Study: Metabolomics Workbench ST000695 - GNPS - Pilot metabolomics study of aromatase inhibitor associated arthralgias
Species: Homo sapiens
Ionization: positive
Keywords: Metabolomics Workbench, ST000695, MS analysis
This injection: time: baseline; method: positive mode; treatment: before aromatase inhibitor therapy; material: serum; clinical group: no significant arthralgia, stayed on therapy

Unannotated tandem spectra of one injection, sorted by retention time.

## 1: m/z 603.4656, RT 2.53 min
321.211, 1000
339.222, 260
603.469, 654

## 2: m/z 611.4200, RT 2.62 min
279.231, 40
280.236, 29
295.225, 17
328.232, 18
524.370, 45
558.459, 42
576.469, 114
593.476, 15
594.479, 72
611.417, 1000

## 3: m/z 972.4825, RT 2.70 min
581.241, 135
637.306, 1000
654.331, 238
972.481, 190

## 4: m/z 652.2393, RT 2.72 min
184.076, 284
185.080, 28
322.221, 73
635.282, 1000

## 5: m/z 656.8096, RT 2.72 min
526.185, 47
527.188, 81
581.244, 72
582.249, 82
583.250, 380
637.307, 192
638.311, 27
639.313, 1000
640.320, 20
656.811, 50

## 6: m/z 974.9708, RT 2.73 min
581.241, 165
637.305, 1000
638.307, 227
639.310, 191
640.310, 90
654.330, 189
655.337, 67
656.345, 61
659.288, 710
974.962, 740

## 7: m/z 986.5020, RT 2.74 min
581.247, 167
637.306, 1000
638.308, 48
654.334, 290
659.291, 72
675.263, 50
676.260, 31
682.364, 964
683.353, 28
986.505, 394

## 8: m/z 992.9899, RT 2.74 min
59.062, 20
354.334, 21
355.338, 26
581.244, 158
637.306, 1000
654.332, 335
695.357, 949
695.416, 22
696.391, 31
992.986, 24

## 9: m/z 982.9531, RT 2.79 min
452.397, 95
581.238, 122
581.266, 82
637.303, 1000
638.304, 79
638.338, 60
654.330, 262
675.259, 937
922.648, 72
982.949, 554

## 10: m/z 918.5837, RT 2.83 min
282.282, 23
525.180, 31
581.245, 284
637.307, 1000
918.580, 723

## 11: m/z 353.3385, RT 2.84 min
83.086, 119
111.112, 99
123.118, 145
148.889, 212
232.979, 1000
250.994, 579
269.003, 237
293.005, 718
311.008, 191
353.334, 701

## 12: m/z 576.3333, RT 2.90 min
119.085, 282
133.064, 49
263.128, 102
307.116, 38
397.201, 111
411.180, 56
531.274, 1000
576.330, 420

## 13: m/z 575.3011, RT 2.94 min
321.028, 137
377.093, 793
403.362, 114
433.153, 1000
433.332, 126
515.234, 133
515.346, 102
539.442, 218
557.456, 599
575.296, 164

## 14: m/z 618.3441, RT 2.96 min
88.076, 180
119.085, 137
263.124, 46
337.237, 60
338.236, 69
397.203, 80
411.183, 63
531.272, 821
583.407, 71
618.342, 1000

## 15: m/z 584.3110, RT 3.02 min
107.048, 39
131.084, 24
159.079, 213
175.012, 59
231.080, 42
371.220, 42
483.190, 165
539.254, 941
567.460, 51
584.312, 1000

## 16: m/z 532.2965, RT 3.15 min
119.086, 1000
120.089, 343
133.064, 190
134.068, 60
263.130, 179
264.129, 148
308.122, 103
397.196, 98
398.205, 215
412.185, 82

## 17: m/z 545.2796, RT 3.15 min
131.027, 27
165.030, 26
183.042, 157
229.001, 426
379.093, 50
379.112, 62
435.170, 1000
545.277, 542

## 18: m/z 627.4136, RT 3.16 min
165.090, 43
166.092, 36
203.139, 35
219.174, 1000
433.379, 39
434.373, 37
434.395, 73
610.367, 42
610.398, 107
627.416, 804

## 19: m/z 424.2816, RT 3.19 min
149.022, 93
237.149, 136
239.150, 285
266.155, 118
323.226, 996
341.239, 485
383.242, 218
389.345, 96
407.343, 91
424.281, 1000

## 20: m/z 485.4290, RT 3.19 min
100.112, 449
323.222, 493
324.233, 1000
341.245, 183
342.243, 555
343.180, 114
365.252, 163
384.270, 190
425.275, 214
485.430, 760

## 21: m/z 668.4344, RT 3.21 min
309.210, 165
310.210, 118
323.226, 682
324.229, 602
341.240, 223
342.242, 233
607.498, 150
608.196, 91
608.500, 1000
668.436, 314

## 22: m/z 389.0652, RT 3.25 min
116.968, 244
134.978, 39
195.036, 1000
329.242, 81
371.057, 190
389.063, 75

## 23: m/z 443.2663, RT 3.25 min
309.209, 210
323.225, 1000
327.222, 102
341.236, 404
359.244, 30
383.248, 306
401.257, 74
443.269, 272

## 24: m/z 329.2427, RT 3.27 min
57.069, 34
312.223, 27
312.334, 53
329.243, 1000

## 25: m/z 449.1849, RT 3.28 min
117.010, 123
147.020, 95
147.078, 29
179.048, 38
243.019, 251
361.100, 90
367.297, 34
389.261, 29
417.159, 108
449.185, 1000

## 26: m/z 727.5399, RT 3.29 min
309.210, 121
323.226, 223
341.236, 86
367.285, 42
383.254, 222
443.267, 212
607.499, 334
667.520, 1000
685.536, 72
727.547, 104

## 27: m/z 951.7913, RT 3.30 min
309.214, 32
323.227, 58
341.232, 31
607.493, 124
667.516, 1000
685.517, 43
891.769, 95
909.770, 24
951.786, 207

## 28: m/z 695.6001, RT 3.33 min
59.063, 60
184.073, 94
195.045, 36
217.018, 105
350.300, 35
351.308, 1000
411.043, 168
635.450, 305
635.504, 47
695.605, 296

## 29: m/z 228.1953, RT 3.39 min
55.058, 164
67.056, 230
81.071, 158
95.085, 417
109.103, 182
151.147, 162
175.149, 486
193.162, 371
211.169, 321
228.198, 1000

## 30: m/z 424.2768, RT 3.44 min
149.023, 323
230.250, 119
237.148, 672
239.148, 173
323.227, 1000
341.225, 241
341.239, 331
364.208, 192
407.327, 399
424.280, 827
